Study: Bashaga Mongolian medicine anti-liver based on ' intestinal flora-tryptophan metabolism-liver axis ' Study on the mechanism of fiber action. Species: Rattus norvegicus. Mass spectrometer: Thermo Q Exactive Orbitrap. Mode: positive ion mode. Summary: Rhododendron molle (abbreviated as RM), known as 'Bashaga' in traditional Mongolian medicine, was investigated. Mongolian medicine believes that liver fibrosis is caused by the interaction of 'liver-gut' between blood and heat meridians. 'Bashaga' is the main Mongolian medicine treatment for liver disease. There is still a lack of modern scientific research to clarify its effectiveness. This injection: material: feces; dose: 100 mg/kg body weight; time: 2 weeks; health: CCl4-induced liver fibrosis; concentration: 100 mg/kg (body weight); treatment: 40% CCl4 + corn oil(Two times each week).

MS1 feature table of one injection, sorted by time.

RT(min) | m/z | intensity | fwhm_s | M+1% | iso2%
1.33 | 223.0245 | 6.7e5 | 6 | - | -
1.33 | 169.0948 | 5.1e5 | 9 | - | -
1.33 | 191.0767 | 4.5e5 | 6 | - | -
1.33 | 306.8899 | 3.8e5 | 6 | - | -
1.33 | 317.1148 | 3.5e5 | 11 | - | -
1.33 | 301.1409 | 2.8e5 | 13 | - | -
1.33 | 284.9931 | 2.7e5 | 11 | - | -
1.36 | 156.0769 | 1.4e6 | 13 | 7 | -
1.36 | 239.1501 | 1.2e6 | 11 | - | -
1.36 | 171.1492 | 1.2e6 | 11 | 8 | -
1.36 | 309.1654 | 1.1e6 | 15 | - | -
1.36 | 139.9148 | 9.8e5 | 9 | - | -
1.36 | 241.1658 | 7.0e5 | 6 | - | -
1.36 | 170.0925 | 4.2e5 | 11 | - | -
1.36 | 162.0761 | 4.1e5 | 34 | - | -
1.36 | 175.1442 | 3.9e5 | 15 | - | -
1.36 | 247.0375 | 3.5e5 | 11 | - | -
1.36 | 290.2074 | 3.2e5 | 9 | - | -
1.36 | 110.0717 | 3.0e5 | 13 | - | -
1.36 | 167.1180 | 3.0e5 | 9 | - | -
1.36 | 191.1390 | 2.8e5 | 17 | - | -
1.36 | 210.1239 | 2.7e5 | 15 | - | -
1.36 | 227.1153 | 2.5e5 | 9 | - | -
1.36 | 275.8891 | 1.4e5 | 11 | - | -
1.36 | 141.9128 | 1.4e5 | 9 | - | -
1.36 | 248.1604 | 1.3e5 | 13 | - | -
1.40 | 187.1442 | 1.9e6 | 15 | 9 | -
1.40 | 175.1190 | 1.7e6 | 11 | - | -
1.40 | 182.0925 | 1.3e6 | 11 | - | -
1.40 | 269.1607 | 1.2e6 | 9 | - | -
1.40 | 392.1661 | 1.2e6 | 11 | - | -
1.40 | 293.1704 | 7.1e5 | 17 | 14 | -
1.40 | 203.1391 | 3.9e5 | 13 | - | -
1.40 | 259.0691 | 3.5e5 | 9 | - | -
1.40 | 210.0873 | 3.1e5 | 11 | - | -
1.40 | 280.1292 | 3.0e5 | 11 | - | -
1.40 | 272.1968 | 2.9e5 | 9 | - | -
1.40 | 288.1189 | 2.5e5 | 17 | - | -
1.40 | 319.1502 | 2.0e5 | 34 | - | -
1.40 | 244.1291 | 1.9e5 | 15 | - | -
1.40 | 318.1296 | 1.6e5 | 11 | - | -
1.40 | 304.1503 | 1.5e5 | 11 | - | -
1.44 | 273.1443 | 1.5e6 | 15 | 16 | -
1.44 | 291.1549 | 1.1e6 | 17 | - | -
1.44 | 262.0491 | 9.8e5 | 13 | - | -
1.44 | 106.0503 | 7.4e5 | 9 | - | -
1.44 | 189.9798 | 4.0e5 | 9 | - | -
1.44 | 126.0221 | 3.3e5 | 9 | - | -
1.44 | 357.1322 | 1.9e5 | 11 | - | -
1.44 | 229.1546 | 1.9e5 | 15 | - | -
1.44 | 342.1400 | 1.6e5 | 17 | - | -
1.44 | 349.1604 | 1.4e5 | 9 | - | -
1.47 | 205.1547 | 1.9e6 | 13 | 8 | -
1.47 | 219.0265 | 1.3e6 | 6 | - | -
1.47 | 134.0449 | 1.0e6 | 13 | - | -
1.47 | 134.1176 | 9.0e5 | 13 | - | -
1.47 | 105.1108 | 6.7e5 | 11 | - | -
1.47 | 167.0737 | 6.2e5 | 13 | - | -
1.47 | 210.0431 | 3.2e5 | 11 | - | -
1.47 | 216.0631 | 3.0e5 | 11 | - | -
1.47 | 136.0969 | 2.8e5 | 13 | - | -
1.47 | 166.1075 | 2.2e5 | 11 | - | -
1.47 | 116.0346 | 2.0e5 | 11 | - | -
1.51 | 164.1282 | 1.9e6 | 13 | - | -
1.51 | 134.0601 | 1.4e6 | 11 | - | -
1.51 | 189.1346 | 1.2e6 | 11 | - | -
1.51 | 147.0765 | 9.8e5 | 13 | - | -
1.51 | 172.9564 | 8.8e5 | 11 | - | -
1.51 | 193.1183 | 8.7e5 | 13 | - | -
1.51 | 289.1504 | 8.4e5 | 11 | - | -
1.51 | 249.1266 | 7.6e5 | 11 | - | -
1.51 | 132.0656 | 6.2e5 | 15 | - | -
1.51 | 224.1128 | 4.1e5 | 11 | - | -
1.51 | 151.0867 | 3.4e5 | 15 | - | -
1.51 | 124.0758 | 2.4e5 | 11 | - | -
1.51 | 218.1499 | 2.2e5 | 21 | - | -
1.51 | 315.1547 | 2.1e5 | 13 | - | -
1.51 | 234.1236 | 1.4e5 | 11 | - | -
1.54 | 149.9404 | 2.0e6 | 11 | - | -
1.54 | 198.0849 | 1.6e6 | 8 | - | -
1.54 | 234.9899 | 1.3e6 | 11 | - | -
1.54 | 451.0298 | 1.3e6 | 8 | - | -
1.54 | 272.9633 | 1.2e6 | 8 | - | -
1.54 | 237.9562 | 1.1e6 | 8 | - | -
1.54 | 164.0918 | 1.1e6 | 8 | - | -
1.54 | 381.0791 | 9.6e5 | 11 | - | -
1.54 | 133.9269 | 9.6e5 | 8 | - | -
1.54 | 260.1968 | 9.4e5 | 8 | - | -
1.54 | 382.0427 | 8.9e5 | 8 | - | -
1.54 | 399.1444 | 8.7e5 | 6 | - | -
1.54 | 349.0326 | 7.8e5 | 8 | - | -
1.54 | 151.9374 | 6.9e5 | 11 | - | -
1.54 | 333.1653 | 6.9e5 | 8 | - | -
1.54 | 305.1242 | 6.8e5 | 13 | - | -
1.54 | 198.0972 | 6.8e5 | 11 | - | -
1.54 | 134.0812 | 6.7e5 | 13 | - | -
1.54 | 180.0866 | 6.7e5 | 17 | - | -
1.54 | 200.1757 | 6.6e5 | 6 | - | -
1.54 | 220.9742 | 5.9e5 | 11 | - | -
1.54 | 316.1024 | 5.9e5 | 8 | - | -
